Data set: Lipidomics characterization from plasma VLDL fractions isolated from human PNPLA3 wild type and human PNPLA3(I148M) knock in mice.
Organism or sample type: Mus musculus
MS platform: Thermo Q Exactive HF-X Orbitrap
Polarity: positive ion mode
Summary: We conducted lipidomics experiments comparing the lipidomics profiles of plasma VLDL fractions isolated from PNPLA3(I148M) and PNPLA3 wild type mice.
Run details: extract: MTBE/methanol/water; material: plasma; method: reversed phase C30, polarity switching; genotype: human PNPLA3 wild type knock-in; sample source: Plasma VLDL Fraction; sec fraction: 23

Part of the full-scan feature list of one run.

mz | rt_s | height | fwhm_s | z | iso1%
893.7576 | 1291 | 8.5e5 | 7 | 1 | 56
810.7553 | 1292 | 1.3e6 | 7 | 1 | 53
688.6034 | 1295 | 1.3e6 | 5 | 1 | 55
942.8484 | 1295 | 8.5e5 | 10 | - | -
902.8178 | 1297 | 8.4e7 | 5 | 1 | 65
926.8179 | 1297 | 1.7e7 | 6 | 1 | 71
973.8547 | 1297 | 5.3e6 | 5 | 1 | 66
907.7727 | 1297 | 5.0e6 | 5 | 1 | 63
231.1088 | 1297 | 3.8e6 | 491 | 1 | 13
997.8591 | 1297 | 1.0e6 | 5 | 1 | 80
225.6991 | 1297 | 7.7e5 | 4 | - | -
723.6604 | 1298 | 1.5e6 | 5 | 1 | 56
219.1954 | 1299 | 2.1e6 | 7 | 2 | 20
603.5347 | 1299 | 2.0e6 | 6 | 1 | 37
919.8455 | 1299 | 1.6e6 | 6 | 1 | 47
943.8457 | 1299 | 1.4e6 | 8 | 1 | 77
219.4461 | 1299 | 1.3e6 | 7 | - | -
219.4531 | 1299 | 1.2e6 | 6 | - | -
876.8025 | 1300 | 2.5e8 | 6 | 1 | 60
947.8393 | 1300 | 1.8e7 | 6 | 1 | 59
881.7572 | 1300 | 1.3e7 | 7 | 1 | 54
900.8024 | 1300 | 8.1e6 | 6 | 1 | 67
577.5187 | 1300 | 2.8e6 | 7 | 1 | 39
219.2023 | 1300 | 2.1e6 | 6 | 2 | 19
932.8304 | 1300 | 1.2e6 | 7 | 1 | 63
897.7323 | 1300 | 1.2e6 | 7 | 1 | 66
918.8478 | 1300 | 1.0e6 | 4 | - | -
1033.9135 | 1300 | 8.9e5 | 6 | 1 | 61
999.8698 | 1301 | 1.2e6 | 6 | 1 | 68
928.8324 | 1301 | 1.5e7 | 7 | 1 | 63
850.7867 | 1302 | 7.4e7 | 6 | 1 | 58
921.8226 | 1302 | 4.7e6 | 6 | 1 | 64
855.7422 | 1302 | 4.6e6 | 6 | 1 | 57
311.0452 | 1302 | 1.1e6 | 369 | - | -
933.7867 | 1302 | 7.5e5 | 6 | 1 | 58
714.6188 | 1305 | 2.5e7 | 6 | 1 | 55
369.3514 | 1305 | 1.8e7 | 6 | 1 | 31
773.6887 | 1305 | 1.0e6 | 272 | - | -
824.7708 | 1306 | 1.6e7 | 5 | 1 | 56
908.7744 | 1306 | 2.1e6 | 7 | 1 | 38
954.8482 | 1306 | 1.4e6 | 7 | 1 | 80
829.7262 | 1306 | 1.2e6 | 6 | 1 | 62
895.8089 | 1306 | 1.2e6 | 5 | 1 | 58
424.3633 | 1307 | 9.5e5 | 647 | - | -
255.1063 | 1308 | 9.5e5 | 21 | - | -
371.2768 | 1312 | 7.7e5 | 17 | - | -
890.8182 | 1313 | 4.4e6 | 6 | 1 | 67
708.6098 | 1313 | 1.5e6 | 12 | 1 | 25
864.8023 | 1316 | 3.5e6 | 6 | 1 | 63
944.8651 | 1316 | 1.5e6 | 7 | 1 | 66
916.8337 | 1318 | 2.0e6 | 7 | 1 | 58
860.8072 | 1318 | 1.3e6 | 6 | 1 | 64
664.6035 | 1318 | 9.4e5 | 7 | 1 | 54
673.5922 | 1319 | 8.9e5 | 6 | 1 | 49
952.8339 | 1319 | 8.5e5 | 6 | 1 | 81
369.3516 | 1320 | 7.3e7 | 6 | 1 | 30
690.6192 | 1320 | 5.1e7 | 6 | 1 | 53
695.5742 | 1320 | 2.6e6 | 5 | 1 | 54
838.7866 | 1320 | 2.1e6 | 7 | 1 | 50
391.2839 | 1320 | 1.3e6 | 6 | 1 | 25
243.2110 | 1320 | 9.0e5 | 5 | - | -
423.3452 | 1320 | 8.8e5 | 8 | - | -
761.6549 | 1320 | 8.0e5 | 6 | 1 | 56
303.1800 | 1320 | 8.0e5 | 7 | - | -
834.7919 | 1322 | 2.1e6 | 5 | 1 | 55
930.8491 | 1322 | 6.4e6 | 13 | 1 | 64
955.8522 | 1322 | 9.7e5 | 7 | - | -
886.8231 | 1324 | 8.0e5 | 6 | 1 | 44
904.8337 | 1325 | 2.1e7 | 6 | 1 | 68
909.7889 | 1325 | 1.7e6 | 6 | 1 | 62
975.8708 | 1325 | 1.3e6 | 7 | 1 | 69
227.1139 | 1325 | 7.8e5 | 484 | - | -
956.8645 | 1326 | 2.3e6 | 6 | 1 | 76
928.8336 | 1327 | 2.0e6 | 5 | 1 | 63
878.8181 | 1329 | 2.1e7 | 6 | 1 | 64
383.3672 | 1329 | 1.6e6 | 6 | 1 | 28
949.8551 | 1329 | 1.4e6 | 6 | 1 | 63
704.6354 | 1329 | 3.0e6 | 14 | 1 | 33
883.7733 | 1329 | 2.0e6 | 6 | 1 | 53
1005.8580 | 1330 | 1.1e6 | 18 | - | -
910.8266 | 1331 | 1.8e6 | 5 | 1 | 72
721.5860 | 1331 | 8.4e5 | 18 | - | -
852.8025 | 1332 | 8.8e6 | 5 | 1 | 59
707.6067 | 1332 | 2.7e6 | 16 | 1 | 52
327.2504 | 1332 | 2.3e6 | 18 | 1 | 19
343.1726 | 1332 | 1.9e6 | 18 | - | -
408.3085 | 1332 | 1.2e6 | 17 | - | -
857.7578 | 1332 | 8.6e5 | 5 | 1 | 63
355.2817 | 1332 | 7.2e5 | 17 | - | -
250.1777 | 1334 | 9.0e5 | 18 | - | -
255.1062 | 1334 | 8.9e5 | 19 | - | -
718.6481 | 1336 | 9.9e5 | 14 | 1 | 46
397.3830 | 1337 | 9.1e5 | 5 | 1 | 25
918.8493 | 1338 | 9.4e5 | 8 | 1 | 80
640.6038 | 1339 | 1.2e6 | 5 | 1 | 55
702.6227 | 1341 | 6.7e6 | 224 | - | -
681.6511 | 1341 | 4.4e6 | 371 | - | -
305.2685 | 1341 | 2.6e6 | 91 | - | -
671.5745 | 1341 | 1.9e6 | 7 | 1 | 50
836.8075 | 1341 | 1.9e6 | 6 | 1 | 56
391.2841 | 1341 | 1.6e6 | 6 | 1 | 26
892.8335 | 1341 | 1.5e6 | 7 | 1 | 70
680.4808 | 1341 | 1.2e6 | 7 | 1 | 44
303.1801 | 1341 | 9.7e5 | 8 | - | -
369.3516 | 1342 | 8.4e7 | 6 | 1 | 30
666.6192 | 1342 | 4.1e7 | 5 | 1 | 49
422.3416 | 1342 | 3.2e6 | 7 | 1 | 35
663.4545 | 1342 | 1.4e6 | 9 | 1 | 52
243.2111 | 1342 | 8.1e5 | 5 | - | -
257.2266 | 1342 | 6.9e5 | 6 | - | -
267.1063 | 1343 | 5.7e6 | 243 | - | -
692.6350 | 1343 | 2.4e6 | 5 | 1 | 48
282.2790 | 1343 | 7.7e5 | 40 | - | -
888.8389 | 1344 | 1.8e6 | 7 | 1 | 61
958.8806 | 1345 | 9.6e5 | 16 | 1 | 88
866.8181 | 1346 | 1.0e6 | 6 | 1 | 70
810.7915 | 1346 | 8.7e5 | 6 | 1 | 58
862.8235 | 1347 | 3.2e6 | 5 | 1 | 60
932.8653 | 1348 | 3.1e6 | 8 | 1 | 71
285.1308 | 1349 | 8.6e5 | 22 | - | -
383.3673 | 1350 | 1.0e6 | 7 | 1 | 30
964.8691 | 1350 | 8.7e5 | 8 | 1 | 74
985.8844 | 1350 | 7.6e5 | 79 | 1 | 46
914.8553 | 1351 | 6.7e5 | 7 | 1 | 62
255.1063 | 1352 | 1.0e6 | 21 | - | -
906.8496 | 1354 | 4.7e6 | 6 | 1 | 64
253.0907 | 1354 | 5.4e6 | 400 | - | -
721.5862 | 1354 | 9.9e5 | 21 | - | -
704.6357 | 1356 | 2.3e6 | 20 | 1 | 24
938.8551 | 1356 | 1.7e6 | 6 | 1 | 66
408.3087 | 1356 | 1.3e6 | 20 | - | -
724.6052 | 1357 | 4.7e6 | 21 | 1 | 26
327.2505 | 1357 | 2.5e6 | 21 | - | -
1006.8613 | 1357 | 7.8e5 | 21 | - | -
880.8337 | 1358 | 2.7e6 | 6 | 1 | 64
707.6068 | 1360 | 3.1e6 | 19 | - | -
271.1515 | 1360 | 2.4e6 | 24 | - | -
723.6019 | 1362 | 1.0e7 | 21 | - | -
343.1727 | 1362 | 1.9e6 | 22 | 1 | 17
708.6101 | 1362 | 1.5e6 | 19 | 1 | 27
1005.8578 | 1362 | 1.1e6 | 21 | - | -
250.1778 | 1362 | 9.8e5 | 21 | - | -
371.2769 | 1363 | 7.7e5 | 21 | - | -
355.2818 | 1363 | 7.5e5 | 21 | - | -
920.8639 | 1365 | 6.9e5 | 8 | 1 | 56
438.3791 | 1366 | 2.0e6 | 699 | - | -
339.3452 | 1366 | 9.9e5 | 15 | - | -
366.3214 | 1367 | 3.2e6 | 449 | - | -
864.8389 | 1367 | 2.9e6 | 7 | 1 | 61
916.8697 | 1367 | 1.6e6 | 10 | 1 | 68
657.5933 | 1367 | 1.5e6 | 12 | 1 | 49
250.9878 | 1367 | 1.2e6 | 474 | - | -
702.6520 | 1367 | 9.0e5 | 124 | - | -
683.6093 | 1367 | 7.3e5 | 44 | - | -
1026.9964 | 1368 | 3.4e6 | 5 | 1 | 70
391.2839 | 1368 | 2.1e6 | 9 | 1 | 25
410.3478 | 1368 | 1.8e6 | 519 | - | -
436.3574 | 1368 | 1.3e6 | 11 | - | -
386.3778 | 1368 | 1.0e6 | 8 | 1 | 30
680.6344 | 1368 | 9.2e5 | 5 | - | -
369.3516 | 1369 | 2.0e8 | 6 | 1 | 30
675.6784 | 1369 | 3.4e7 | 5 | 1 | 51
701.6197 | 1369 | 1.4e7 | 309 | - | -
685.6248 | 1369 | 7.4e6 | 135 | 1 | 51
422.3416 | 1369 | 4.4e6 | 9 | 1 | 29
338.3415 | 1369 | 4.2e6 | 14 | - | -
322.2951 | 1369 | 3.7e6 | 162 | 1 | 22
228.1959 | 1369 | 3.2e6 | 271 | - | -
674.6722 | 1369 | 2.1e6 | 6 | - | -
663.4542 | 1369 | 2.0e6 | 9 | 1 | 48
243.2108 | 1369 | 1.9e6 | 6 | - | -
680.4807 | 1369 | 1.6e6 | 9 | 1 | 36
257.2264 | 1369 | 1.4e6 | 6 | 1 | 23
259.2420 | 1369 | 1.2e6 | 6 | - | -
287.2732 | 1369 | 1.2e6 | 6 | - | -
247.2419 | 1369 | 9.9e5 | 6 | - | -
219.2108 | 1369 | 9.4e5 | 5 | - | -
203.1795 | 1369 | 8.8e5 | 6 | - | -
273.2576 | 1369 | 8.6e5 | 6 | - | -
746.7163 | 1369 | 8.5e5 | 6 | 1 | 49
233.2263 | 1369 | 8.0e5 | 6 | - | -
244.1908 | 1369 | 7.9e5 | 255 | - | -
229.1945 | 1369 | 7.8e5 | 4 | - | -
668.6347 | 1369 | 1.1e7 | 6 | 1 | 51
349.2947 | 1369 | 1.7e6 | 466 | - | -
350.3264 | 1369 | 1.4e6 | 241 | - | -
1019.9534 | 1369 | 1.1e6 | 6 | 1 | 85
215.1798 | 1369 | 1.1e6 | 6 | - | -
333.2997 | 1369 | 7.2e5 | 12 | - | -
394.3501 | 1371 | 1.9e6 | 401 | 1 | 34
303.1801 | 1371 | 9.0e5 | 11 | - | -
226.1802 | 1371 | 7.9e5 | 258 | - | -
236.1870 | 1371 | 7.9e5 | 12 | - | -
838.8231 | 1373 | 1.7e6 | 6 | 1 | 52
890.8544 | 1374 | 2.9e6 | 7 | 1 | 71
934.8802 | 1377 | 8.6e5 | 10 | 1 | 70
383.3672 | 1380 | 7.7e5 | 8 | - | -
369.3516 | 1383 | 1.5e7 | 7 | 1 | 32
642.6193 | 1383 | 9.2e5 | 5 | 1 | 42
908.8647 | 1386 | 8.6e5 | 7 | 1 | 62
918.8861 | 1387 | 1.4e6 | 9 | 1 | 69
892.8702 | 1396 | 2.4e6 | 9 | 1 | 64
918.8862 | 1403 | 7.6e5 | 7 | 1 | 79
866.8544 | 1404 | 1.6e6 | 7 | 1 | 59
703.6315 | 1413 | 6.0e6 | 146 | - | -
1006.8612 | 1423 | 1.1e6 | 136 | - | -
369.3517 | 1423 | 9.0e5 | 7 | 1 | 29
705.6390 | 1423 | 7.0e5 | 143 | 1 | 18
920.9016 | 1425 | 8.7e5 | 12 | 1 | 60
408.3086 | 1426 | 1.4e6 | 146 | - | -
271.1515 | 1440 | 2.4e6 | 152 | - | -
255.1062 | 1445 | 1.1e6 | 147 | - | -
234.0973 | 1463 | 8.5e5 | 750 | - | -
723.6019 | 1488 | 1.2e7 | 144 | 1 | 48
708.6101 | 1489 | 2.1e6 | 133 | - | -
1005.8579 | 1489 | 1.5e6 | 133 | - | -
721.5860 | 1489 | 1.1e6 | 145 | - | -
343.1727 | 1500 | 2.1e6 | 147 | - | -
285.1308 | 1503 | 1.0e6 | 150 | - | -
454.3741 | 1504 | 9.9e5 | 501 | - | -
707.6068 | 1506 | 4.4e6 | 133 | - | -
704.6357 | 1506 | 2.7e6 | 145 | - | -
250.1778 | 1508 | 1.0e6 | 146 | - | -
679.5756 | 1511 | 8.6e5 | 133 | - | -
205.1296 | 1517 | 1.5e6 | 154 | - | -
225.0959 | 1518 | 5.3e6 | 150 | 1 | 8
327.2505 | 1518 | 4.1e6 | 138 | 1 | 16
303.1175 | 1518 | 1.6e6 | 153 | - | -
202.1299 | 1518 | 1.3e6 | 251 | - | -
355.2817 | 1518 | 1.2e6 | 147 | - | -
371.2768 | 1519 | 1.5e6 | 41 | 1 | 24
206.1037 | 1519 | 1.2e6 | 9 | - | -
253.1272 | 1519 | 7.8e5 | 154 | - | -
239.1114 | 1519 | 2.0e7 | 8 | 1 | 8
201.1346 | 1519 | 6.3e6 | 7 | 1 | 9
203.1139 | 1519 | 6.2e6 | 11 | 1 | 8
209.1017 | 1519 | 4.7e6 | 9 | 1 | 8
253.1658 | 1519 | 4.1e6 | 7 | 1 | 12
273.1668 | 1519 | 1.7e6 | 8 | - | -
215.1503 | 1519 | 1.4e6 | 8 | - | -
208.1194 | 1519 | 1.3e6 | 18 | - | -
281.1971 | 1519 | 1.2e6 | 11 | - | -
399.3084 | 1519 | 8.5e5 | 38 | - | -
213.0870 | 1519 | 8.1e5 | 5 | - | -
217.1296 | 1520 | 1.7e7 | 8 | 1 | 9
239.1501 | 1520 | 4.7e6 | 7 | 1 | 11
213.1346 | 1520 | 2.6e6 | 7 | - | -
279.2543 | 1520 | 1.0e6 | 284 | - | -
301.1616 | 1520 | 8.5e5 | 7 | - | -
251.1115 | 1520 | 8.4e5 | 152 | - | -
311.1439 | 1520 | 7.5e5 | 8 | - | -
289.1613 | 1520 | 7.0e5 | 8 | - | -
205.1449 | 1521 | 3.2e6 | 6 | 1 | 9
229.1296 | 1521 | 1.5e6 | 51 | - | -
353.1543 | 1521 | 1.5e6 | 7 | - | -
253.2022 | 1521 | 1.3e6 | 12 | 1 | 16
255.0853 | 1521 | 1.2e6 | 8 | - | -
241.1659 | 1521 | 1.2e6 | 23 | - | -
267.2178 | 1521 | 1.0e6 | 23 | - | -
279.2178 | 1521 | 9.1e5 | 11 | - | -
265.1658 | 1521 | 7.4e5 | 9 | - | -
225.1347 | 1522 | 9.6e6 | 6 | 1 | 12
211.1192 | 1522 | 7.8e6 | 6 | 1 | 11
341.1931 | 1522 | 4.1e6 | 6 | 1 | 10
226.9514 | 1522 | 3.2e6 | 6 | - | -
207.1605 | 1522 | 2.7e6 | 7 | 1 | 11
315.1774 | 1522 | 2.5e6 | 6 | - | -
251.1865 | 1522 | 2.4e6 | 8 | 1 | 16
299.1824 | 1522 | 2.3e6 | 10 | 1 | 9
223.1185 | 1522 | 2.1e6 | 7 | - | -
331.1723 | 1522 | 2.1e6 | 6 | - | -
227.1502 | 1522 | 2.0e6 | 9 | - | -
327.1773 | 1522 | 1.8e6 | 7 | - | -
345.1881 | 1522 | 1.7e6 | 7 | - | -
267.1814 | 1522 | 1.2e6 | 10 | - | -
285.1668 | 1522 | 1.2e6 | 11 | - | -
215.1139 | 1522 | 1.2e6 | 8 | - | -
255.1563 | 1522 | 1.0e6 | 30 | - | -
323.1451 | 1522 | 1.0e6 | 8 | - | -
313.1979 | 1522 | 9.9e5 | 11 | - | -
329.1930 | 1522 | 9.5e5 | 7 | - | -
365.2045 | 1522 | 9.2e5 | 6 | - | -
268.1402 | 1522 | 9.0e5 | 6 | - | -
269.1605 | 1522 | 8.6e5 | 11 | - | -
265.2022 | 1522 | 8.4e5 | 11 | - | -
294.9388 | 1522 | 7.6e5 | 6 | - | -
335.2186 | 1522 | 7.3e5 | 11 | - | -
349.2343 | 1522 | 6.7e5 | 12 | - | -
313.1617 | 1522 | 6.7e5 | 8 | - | -
211.1553 | 1523 | 4.3e7 | 6 | 1 | 10
237.1710 | 1523 | 7.2e6 | 6 | 1 | 12
223.1917 | 1523 | 5.4e6 | 6 | 1 | 12
223.1554 | 1523 | 4.8e6 | 11 | 1 | 11
339.1774 | 1523 | 3.0e6 | 6 | - | -
209.1398 | 1523 | 2.7e6 | 10 | 1 | 12
325.1616 | 1523 | 2.6e6 | 5 | 1 | 15
353.1931 | 1523 | 2.5e6 | 5 | - | -
251.1502 | 1523 | 2.4e6 | 7 | 1 | 12
311.1823 | 1523 | 2.0e6 | 6 | - | -
235.1554 | 1523 | 1.9e6 | 7 | 1 | 14
325.1980 | 1523 | 1.5e6 | 8 | - | -
281.1719 | 1523 | 1.5e6 | 7 | - | -
339.2138 | 1523 | 1.4e6 | 9 | - | -
323.1824 | 1523 | 1.3e6 | 7 | - | -
240.1455 | 1523 | 1.3e6 | 9 | - | -
237.1346 | 1523 | 1.2e6 | 8 | - | -
254.1612 | 1523 | 1.2e6 | 8 | - | -
337.1602 | 1523 | 1.2e6 | 8 | - | -
345.2760 | 1523 | 1.1e6 | 7 | - | -
309.2031 | 1523 | 1.0e6 | 11 | - | -
293.1719 | 1523 | 9.1e5 | 11 | - | -
367.1703 | 1523 | 8.6e5 | 7 | - | -
321.2031 | 1523 | 8.5e5 | 9 | - | -
269.1719 | 1523 | 8.5e5 | 27 | - | -
297.1668 | 1523 | 7.8e5 | 9 | - | -
351.1768 | 1523 | 7.8e5 | 7 | - | -
249.1709 | 1523 | 7.7e5 | 8 | - | -
212.1516 | 1523 | 7.7e5 | 7 | - | -
307.1875 | 1523 | 7.5e5 | 9 | - | -
205.1701 | 1523 | 7.3e5 | 9 | - | -
283.1874 | 1523 | 6.8e5 | 25 | - | -
363.2250 | 1523 | 6.8e5 | 8 | - | -
221.1397 | 1524 | 3.2e6 | 7 | 1 | 14
252.1443 | 1524 | 2.3e6 | 6 | 1 | 11
207.1242 | 1524 | 2.2e6 | 8 | 1 | 12
323.2188 | 1524 | 1.7e6 | 10 | 1 | 16
365.2408 | 1524 | 1.6e6 | 6 | - | -
337.2343 | 1524 | 1.5e6 | 8 | 1 | 13
295.1876 | 1524 | 1.1e6 | 26 | - | -
265.2134 | 1524 | 1.0e6 | 9 | - | -
337.1981 | 1524 | 9.5e5 | 8 | 1 | 23
362.1508 | 1524 | 8.7e5 | 37 | - | -
353.2293 | 1524 | 8.4e5 | 20 | - | -
210.1733 | 1524 | 7.0e5 | 6 | - | -
209.1762 | 1525 | 4.5e7 | 6 | 1 | 12
238.1663 | 1525 | 1.6e6 | 7 | - | -
331.2603 | 1525 | 1.1e6 | 8 | - | -
230.1238 | 1526 | 1.5e6 | 9 | 1 | 10
224.1507 | 1526 | 9.2e5 | 11 | - | -
246.1013 | 1526 | 8.1e5 | 29 | 1 | 29
213.1709 | 1526 | 7.8e5 | 23 | - | -
253.1770 | 1527 | 9.9e5 | 9 | - | -
295.2240 | 1527 | 7.0e5 | 16 | - | -
255.2178 | 1527 | 2.8e6 | 11 | 1 | 14
243.1564 | 1527 | 2.1e6 | 9 | 1 | 7
333.2395 | 1527 | 1.2e6 | 14 | 1 | 18
215.1616 | 1527 | 1.1e6 | 11 | - | -
225.1460 | 1527 | 9.0e5 | 12 | - | -
203.1503 | 1527 | 8.9e5 | 23 | - | -
239.1866 | 1528 | 1.1e7 | 12 | 1 | 13
271.1876 | 1528 | 9.9e5 | 29 | - | -
235.1302 | 1530 | 1.9e6 | 15 | - | -
221.1761 | 1530 | 8.6e5 | 23 | 1 | 16
267.1927 | 1531 | 1.7e6 | 19 | - | -
297.2032 | 1531 | 1.7e6 | 19 | 1 | 11
335.2552 | 1533 | 7.5e5 | 20 | - | -
225.1710 | 1534 | 6.7e7 | 14 | 1 | 12
241.2022 | 1534 | 4.9e6 | 14 | 1 | 13
257.1720 | 1534 | 1.1e6 | 18 | - | -
265.2386 | 1534 | 1.0e6 | 19 | - | -
275.1231 | 1534 | 8.0e5 | 18 | - | -
245.1720 | 1536 | 3.2e6 | 17 | 1 | 9
227.1865 | 1537 | 1.8e6 | 29 | 1 | 11
251.2230 | 1537 | 1.1e6 | 27 | 1 | 19
226.1679 | 1537 | 1.0e6 | 14 | - | -
227.1614 | 1538 | 1.2e6 | 26 | - | -
227.0702 | 1543 | 2.0e6 | 30 | 1 | 11
211.1166 | 1545 | 7.5e6 | 21 | 1 | 8
208.0395 | 1547 | 1.3e6 | 37 | - | -
